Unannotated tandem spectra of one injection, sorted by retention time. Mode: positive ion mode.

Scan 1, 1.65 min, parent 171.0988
m/z	相対強度
79.058	8
84.957	10
97.005	6
119.937	7
132.004	3
143.126	8
154.026	9
171.099	100

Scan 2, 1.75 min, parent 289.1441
m/z	相対強度
84.043	55
84.082	15
86.094	20
94.066	14
98.066	13
101.072	14
110.071	16
116.069	19
120.079	31
129.101	35
130.066	42
131.070	14
132.101	16
136.075	17
139.080	17
157.094	52
159.095	78
166.094	15
171.074	17
184.107	20
188.070	33
208.144	14
212.139	14
217.142	18
234.147	45
236.138	25
248.138	29
257.148	100

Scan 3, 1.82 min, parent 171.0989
m/z	相対強度
84.961	18
102.007	6
102.968	8
111.026	7
143.995	8
149.003	10
151.012	3
154.031	7
171.097	100

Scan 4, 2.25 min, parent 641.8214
m/z	相対強度
110.071	13
148.085	4
155.093	6
166.061	10
207.123	6
217.118	32
221.102	4
235.119	13
241.111	5
252.079	8
266.125	8
269.106	33
270.109	4
314.171	100
315.174	16
363.177	10
380.170	9
391.172	4
397.165	20
471.243	5
485.238	24
485.740	10
486.242	4
533.765	16
534.266	7
534.768	4
573.313	4
641.821	66

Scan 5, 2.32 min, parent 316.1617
m/z	相対強度
84.043	13
84.079	9
86.095	18
102.052	7
104.051	13
112.085	18
115.085	6
120.078	13
129.101	13
130.049	12
141.100	8
147.074	5
157.107	6
183.123	18
183.148	8
185.091	5
188.092	18
195.074	6
200.147	22
202.090	5
213.086	17
222.120	5
227.107	9
229.152	33
240.132	8
255.108	8
272.132	100
273.134	7

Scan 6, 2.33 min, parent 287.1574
m/z	相対強度
86.094	3
110.070	3
112.085	12
113.070	4
116.069	100
117.071	4
120.079	15
127.084	14
140.080	3
142.095	37
155.080	7
156.092	5
157.106	5
169.106	13
186.132	18
197.101	5
214.127	67
215.130	5
217.131	3

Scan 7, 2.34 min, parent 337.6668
m/z	相対強度
84.041	8
86.093	4
110.068	3
120.076	8
130.045	15
136.070	11
143.112	72
144.116	3
147.071	20
171.107	13
223.099	3
227.094	11
233.120	21
244.120	100
245.122	9
246.126	2
261.114	15
268.154	4

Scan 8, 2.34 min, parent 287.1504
m/z	相対強度
84.077	3
86.093	5
110.067	4
112.082	15
113.067	3
115.081	2
116.066	100
117.068	5
120.075	15
127.081	13
129.096	3
140.078	2
142.092	34
155.075	9
156.090	5
157.102	4
169.102	12
186.128	20
197.095	7
214.122	61
215.124	4
217.126	2

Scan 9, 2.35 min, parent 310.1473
m/z	相対強度
84.039	2
84.075	13
101.100	2
104.046	73
105.050	3
106.042	3
116.063	3
120.073	15
129.094	10
130.078	9
147.103	15
199.103	3
217.120	17
226.141	8
244.150	100
245.115	13
245.148	11
251.106	3
279.100	3
286.147	7
300.150	3
310.147	2

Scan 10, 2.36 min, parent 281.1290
m/z	相対強度
84.040	9
84.075	70
86.091	28
104.046	84
111.083	8
115.081	14
118.057	13
120.073	18
129.093	72
130.056	100
131.060	11
132.071	16
139.079	18
142.057	13
144.072	10
146.048	17
159.082	59
170.049	21
173.081	10
188.059	44
205.084	9
226.141	23
234.127	26
236.121	22
248.124	11
254.137	10
257.128	68
258.128	14

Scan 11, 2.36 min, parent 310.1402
m/z	相対強度
84.073	12
104.043	73
105.046	3
106.039	3
120.070	12
129.090	10
130.075	7
147.100	14
199.098	4
217.115	17
226.136	9
244.144	100
245.109	12
245.143	9
251.098	2
279.092	2
286.142	8
300.145	2
310.139	2

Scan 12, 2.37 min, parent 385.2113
m/z	相対強度
84.073	3
86.089	11
110.060	4
120.071	4
127.075	17
128.094	3
129.089	3
143.106	3
155.069	14
169.118	4
171.097	4
215.120	100
216.124	6
254.127	3
268.142	3
272.136	30
273.141	3
339.210	2
385.210	7

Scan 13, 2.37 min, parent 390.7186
m/z	相対強度
84.037	5
84.073	56
86.088	13
101.098	4
104.043	3
110.062	4
120.069	3
129.091	20
130.038	12
138.114	6
147.064	25
155.141	3
169.119	7
181.118	8
183.132	20
197.112	7
197.147	7
200.158	6
211.127	9
227.083	10
228.149	3
244.108	100
244.140	6
245.109	10
310.187	5
323.215	5
341.225	14
381.171	4

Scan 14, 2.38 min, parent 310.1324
m/z	相対強度
84.034	4
84.071	22
101.094	2
104.041	78
105.043	2
106.037	4
116.058	7
120.067	25
129.087	13
130.036	5
130.073	10
147.096	18
199.093	4
217.109	18
226.130	9
238.104	3
244.138	100
245.102	13
245.139	10
251.093	6
279.084	9
286.133	7
300.138	3

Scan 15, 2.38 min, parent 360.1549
m/z	相対強度
84.072	2
86.086	7
104.041	22
110.057	2
116.058	4
120.067	4
129.087	2
181.074	3
201.083	10
217.110	5
229.076	12
229.130	100
230.132	8
245.100	3
312.157	2
360.155	27

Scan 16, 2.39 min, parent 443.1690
m/z	相対強度
83.050	5
84.035	7
84.071	16
86.086	20
93.034	5
110.059	58
111.062	5
115.073	5
116.057	100
117.059	6
120.066	20
129.088	18
155.074	5
168.094	5
186.105	6
195.091	5
217.110	6
248.124	6
266.131	11
274.123	7
298.123	12
312.118	21
320.131	14
372.150	25
377.151	7
386.146	7
395.160	7
443.168	8

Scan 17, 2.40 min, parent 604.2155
m/z	相対強度
116.054	9
119.032	2
136.057	21
137.059	3
169.110	22
170.113	2
197.102	10
201.095	2
227.072	15
228.073	2
229.087	3
233.097	11
234.099	2
244.097	2
245.080	4
261.087	15
262.093	2
326.127	10
344.137	2
360.144	13
361.145	3
441.175	10
442.176	2
461.178	5
489.169	44
490.171	11
507.174	2
604.215	100

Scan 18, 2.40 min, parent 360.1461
m/z	相対強度
84.070	3
86.084	23
104.038	26
110.056	3
116.054	6
120.065	9
129.083	3
132.085	6
141.083	8
155.096	7
181.072	3
183.088	5
183.123	3
200.113	40
201.079	10
201.115	4
217.105	16
226.124	3
228.105	7
229.068	8
229.124	100
230.128	13
244.132	3
245.094	7
245.154	3
246.100	3
263.105	3
360.145	34

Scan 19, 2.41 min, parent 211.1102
m/z	相対強度
86.082	15
87.085	1
98.044	7
99.047	1
114.072	4
127.065	1
137.048	1
138.105	7
139.109	1
153.040	2
154.049	16
155.053	2
155.130	5
166.092	1
183.120	12
184.119	1
194.086	1
211.110	100

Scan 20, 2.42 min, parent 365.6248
m/z	相対強度
84.031	10
84.066	27
86.082	100
104.036	19
110.053	31
116.051	36
120.061	72
129.081	34
130.067	12
136.054	10
147.089	34
156.055	12
166.060	22
167.053	92
168.061	11
173.097	20
183.118	14
201.089	35
215.052	20
217.098	52
219.100	15
222.089	15
226.118	12
244.126	100
245.091	23
245.130	17
253.076	41
254.081	16

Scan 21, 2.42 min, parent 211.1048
m/z	相対強度
86.080	15
87.083	1
98.041	4
114.070	2
127.065	1
138.101	4
153.037	1
154.045	12
155.049	1
155.126	4
183.115	13
184.118	1
194.082	1
211.105	100

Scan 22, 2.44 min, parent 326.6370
m/z	相対強度
84.026	6
86.078	38
87.081	2
101.049	3
115.062	3
130.022	14
147.045	24
169.098	24
183.112	2
185.126	41
186.129	4
191.107	4
197.087	16
211.099	4
213.115	17
227.055	17
244.078	100
245.081	10
310.148	14

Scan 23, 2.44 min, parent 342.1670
m/z	相対強度
86.078	15
183.111	9
211.100	9
229.107	100
230.109	8
342.167	19

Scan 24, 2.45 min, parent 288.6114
m/z	相対強度
83.041	3
86.076	25
95.038	3
110.045	100
111.047	5
116.043	78
117.046	4
138.034	5
161.072	3
178.092	22
179.095	2
183.106	3
206.081	3
223.103	45
224.106	5
251.091	52
252.094	7

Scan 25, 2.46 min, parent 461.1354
m/z	相対強度
86.075	3
101.047	2
104.027	2
110.045	16
157.060	11
178.092	5
183.106	2
205.053	16
223.103	10
229.101	100
230.103	11
233.040	5
251.091	19
252.094	3
433.191	2

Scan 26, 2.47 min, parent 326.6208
m/z	相対強度
84.022	11
86.074	57
101.044	3
102.028	4
110.043	4
115.056	4
116.039	10
128.073	19
130.016	19
147.038	22
169.089	26
170.092	3
183.101	3
185.116	49
186.121	4
191.098	6
192.029	3
197.077	16
209.049	5
211.090	6
213.069	5
213.104	14
217.063	4
226.059	3
227.045	18
244.066	100
245.066	9
310.133	19

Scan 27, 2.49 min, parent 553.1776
m/z	相対強度
86.072	8
87.030	4
125.036	4
167.034	10
183.097	8
184.055	6
195.021	4
211.085	10
212.014	3
212.043	14
213.047	2
229.090	43
230.048	8
230.092	4
239.071	6
245.044	4
267.056	4
308.075	2
309.056	11
310.061	2
325.095	21
326.085	6
343.099	11
344.100	2
440.126	20
441.127	5
536.154	3
553.177	100

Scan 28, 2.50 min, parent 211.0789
m/z	相対強度
83.033	1
85.054	1
86.069	14
87.074	1
91.023	1
95.041	1
98.029	7
99.033	1
110.023	1
112.032	1
112.998	1
114.056	4
122.044	1
127.048	2
137.032	1
138.086	5
147.067	1
151.018	1
154.026	5
155.029	1
155.102	1
166.051	1
166.069	1
167.101	1
183.094	6
184.097	1
185.011	1
211.079	100

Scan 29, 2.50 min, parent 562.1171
m/z	相対強度
86.069	5
104.021	12
112.042	2
116.034	2
120.042	3
130.046	9
136.034	2
141.023	3
157.049	2
175.053	6
183.090	3
185.035	10
203.039	8
226.049	3
229.084	100
230.043	2
230.085	12
244.053	4
245.041	2
279.048	2
286.086	5
316.034	9
360.084	16
361.087	3
562.117	5

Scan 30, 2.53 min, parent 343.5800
m/z	相対強度
86.065	2
112.046	14
113.030	2
120.037	10
127.041	10
140.031	3
142.046	35
154.042	3
155.026	8
156.039	17
157.052	6
169.048	18
183.084	5
186.068	13
197.033	8
214.053	37
215.056	3
216.056	3
217.056	5
229.073	100
230.076	10
310.088	3
311.071	11

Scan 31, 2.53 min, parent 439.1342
m/z	相対強度
86.065	16
98.025	10
116.028	4
120.038	2
126.011	6
183.084	30
184.087	2
195.042	2
211.069	52
212.071	5
215.061	4
229.072	48
230.076	4
244.041	3
326.090	100
327.092	12
439.134	27

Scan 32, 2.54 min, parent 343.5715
m/z	相対強度
86.063	4
112.044	13
113.028	2
116.026	3
120.034	11
127.037	10
142.043	38
155.023	7
156.035	21
157.048	7
169.043	17
183.079	6
185.093	2
186.063	11
197.028	7
214.047	34
215.050	3
216.050	4
217.051	5
229.067	100
230.069	12
294.046	2
310.080	3
311.064	12

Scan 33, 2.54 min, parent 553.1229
m/z	相対強度
86.063	5
141.047	3
155.058	5
183.043	3
200.063	14
228.047	7
229.067	33
230.070	3
325.063	5
326.083	100
327.085	17

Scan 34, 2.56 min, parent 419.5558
m/z	相対強度
86.062	6
120.032	6
127.035	9
133.006	7
138.072	2
155.018	21
183.074	14
211.058	2
213.000	13
217.045	20
218.047	3
230.020	100
231.022	11
240.073	5
245.029	12
252.031	10
253.034	2
337.086	35
338.089	7
365.069	28
366.073	5
399.040	13
400.042	3

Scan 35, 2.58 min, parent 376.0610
m/z	相対強度
86.059	4
110.024	2
120.029	29
183.070	2
217.040	17
229.055	100
230.059	9
245.022	16
376.061	26

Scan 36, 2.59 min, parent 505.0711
m/z	相対強度
86.057	7
136.013	16
229.050	100
230.009	4
230.053	11
249.046	12
277.029	3

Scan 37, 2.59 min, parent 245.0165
m/z	相対強度
98.015	11
103.007	2
120.026	54
121.029	5
125.013	2
126.021	1
130.990	1
137.008	1
152.996	4
154.003	33
155.005	3
172.034	4
217.035	8
245.017	100

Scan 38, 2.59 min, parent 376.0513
m/z	相対強度
86.057	6
120.026	31
183.065	2
185.081	4
213.061	2
217.034	17
218.036	2
229.050	100
230.052	8
245.017	17
376.052	23

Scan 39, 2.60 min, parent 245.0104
m/z	相対強度
91.010	1
98.013	12
103.003	1
111.972	1
120.023	54
121.026	5
125.008	2
126.018	2
130.985	2
148.006	1
152.991	4
154.000	39
155.003	2
172.031	5
217.029	9
218.032	1
245.010	100

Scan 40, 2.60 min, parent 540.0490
m/z	相対強度
84.004	5
86.054	27
120.024	5
125.994	7
141.033	9
155.043	14
167.038	8
171.029	3
183.025	8
183.061	17
195.018	7
200.043	66
201.043	7
211.042	11
215.036	100
216.037	9
228.024	18
230.002	4
294.039	6
308.048	8
312.043	4
316.034	7
365.043	3
391.045	5
409.046	8
418.038	4
426.068	4
537.044	6

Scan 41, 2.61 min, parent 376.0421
m/z	相対強度
84.004	6
86.055	11
110.018	4
116.014	7
120.022	53
121.025	6
132.040	2
136.010	12
166.007	3
169.052	5
183.062	4
185.076	9
197.031	5
213.057	5
217.028	30
218.031	3
219.043	3
226.007	3
229.044	100
230.047	10
233.016	5
245.010	21
246.015	3
263.007	3
326.013	6
343.036	2
360.016	3
376.042	27

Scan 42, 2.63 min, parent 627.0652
m/z	相対強度
120.026	8
127.028	17
155.011	27
183.066	4
217.035	18
218.037	2
229.051	53
230.053	6
240.062	2
245.016	9
270.022	2
286.046	19
287.050	2
383.055	100
384.057	19
385.059	2
399.021	5
530.056	5
627.065	80

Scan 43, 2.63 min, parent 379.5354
m/z	相対強度
84.006	25
102.008	56
118.033	97
120.026	45
141.038	12
143.052	64
169.020	12
169.056	8
171.034	50
183.028	19
194.034	12
197.040	7
199.017	27
217.035	100
218.037	14
226.999	62
229.014	37
245.017	88
246.018	7
247.019	9
268.043	62
269.047	7
316.021	11
326.023	18
342.025	11
344.026	81
345.028	14
374.000	8

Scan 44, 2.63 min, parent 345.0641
m/z	相対強度
83.023	3
86.057	29
93.004	3
95.016	3
110.021	100
111.025	6
116.017	45
138.003	7
165.985	11
178.052	31
179.056	4
183.065	7
206.038	5
211.049	6
217.053	7
223.053	51
224.056	5
229.050	59
230.052	5
233.032	5
234.016	7
251.036	87
252.039	9
261.015	3
279.017	3
319.064	3
324.079	4
330.043	3

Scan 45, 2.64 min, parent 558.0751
m/z	相対強度
171.071	3
199.054	3
263.019	21
264.023	4
360.028	100
361.030	22

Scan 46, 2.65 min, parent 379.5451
m/z	相対強度
84.008	26
86.059	10
102.011	43
118.035	100
120.029	38
141.041	12
143.056	66
169.026	13
169.062	11
171.040	43
183.035	17
194.041	9
197.044	8
199.022	28
217.041	81
218.042	13
227.005	57
229.019	26
245.024	71
246.025	12
247.022	7
268.051	56
316.028	10
326.031	16
342.039	10
344.033	74
345.036	8
374.009	8

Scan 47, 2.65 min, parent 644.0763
m/z	相対強度
120.029	11
127.032	21
155.014	25
171.038	3
183.034	3
183.071	3
199.022	14
217.041	17
227.005	16
229.022	11
229.057	100
230.059	12
245.023	9
268.050	5
284.017	3
302.020	10
344.034	50
345.037	9
376.061	9
387.072	3
399.030	4
415.057	5
491.036	3
530.070	63
531.072	19
532.074	4
588.051	42
589.053	11

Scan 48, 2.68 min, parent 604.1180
m/z	相対強度
86.063	16
110.029	41
116.026	24
136.026	13
138.014	23
155.022	6
165.998	100
167.000	7
169.069	8
183.080	35
211.065	38
217.051	6
223.069	6
229.067	31
251.055	14
261.035	12
277.052	6
279.040	42
326.085	63
327.088	13
376.060	16
461.113	7
489.098	49
490.098	17
499.105	10
586.115	15
602.131	6
604.117	64

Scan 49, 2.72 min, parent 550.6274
m/z	相対強度
86.071	4
116.035	4
120.044	5
127.048	7
133.021	5
136.035	34
137.038	3
155.035	22
183.094	10
213.023	9
217.068	17
218.072	2
230.045	100
231.047	11
235.073	16
236.077	2
240.098	3
245.055	9
252.058	5
263.060	8
337.122	13
338.124	3
360.085	4
365.109	18
366.111	4
399.082	4

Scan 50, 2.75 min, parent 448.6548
m/z	相対強度
84.023	37
86.075	55
98.035	6
101.044	9
110.044	6
116.041	100
120.052	40
126.024	17
129.032	5
136.036	5
159.053	5
167.077	7
171.106	44
183.108	7
195.064	15
199.093	28
214.084	5
217.080	28
226.061	8
227.048	12
229.099	16
230.103	7
233.110	5
245.066	5
330.115	5
341.097	4
342.094	24
427.168	6

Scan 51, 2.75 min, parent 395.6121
m/z	相対強度
86.073	60
110.043	13
116.040	60
120.051	72
132.068	21
136.042	100
155.043	30
156.043	25
167.080	14
168.039	16
171.964	15
183.046	14
217.042	28
217.078	22
229.039	11
229.097	71
233.077	11
237.093	16
239.073	11
245.066	19
261.064	13
262.063	11
302.071	18
318.067	32
348.091	20
376.095	11
383.133	18
390.092	12

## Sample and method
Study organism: Homo sapiens
Acquired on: maXis
Preparation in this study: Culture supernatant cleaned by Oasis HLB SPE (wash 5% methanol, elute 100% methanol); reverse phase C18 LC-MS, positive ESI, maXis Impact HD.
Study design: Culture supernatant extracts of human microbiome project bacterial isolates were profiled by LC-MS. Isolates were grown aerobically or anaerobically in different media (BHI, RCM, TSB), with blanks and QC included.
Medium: tryptic soy broth
Material: culture supernatant
Setting: aerobic
Strain: Streptococcus sp. ACS2
Extract: SPE, 100% methanol elution
Method: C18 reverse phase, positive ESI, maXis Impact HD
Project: HMP cultures full set
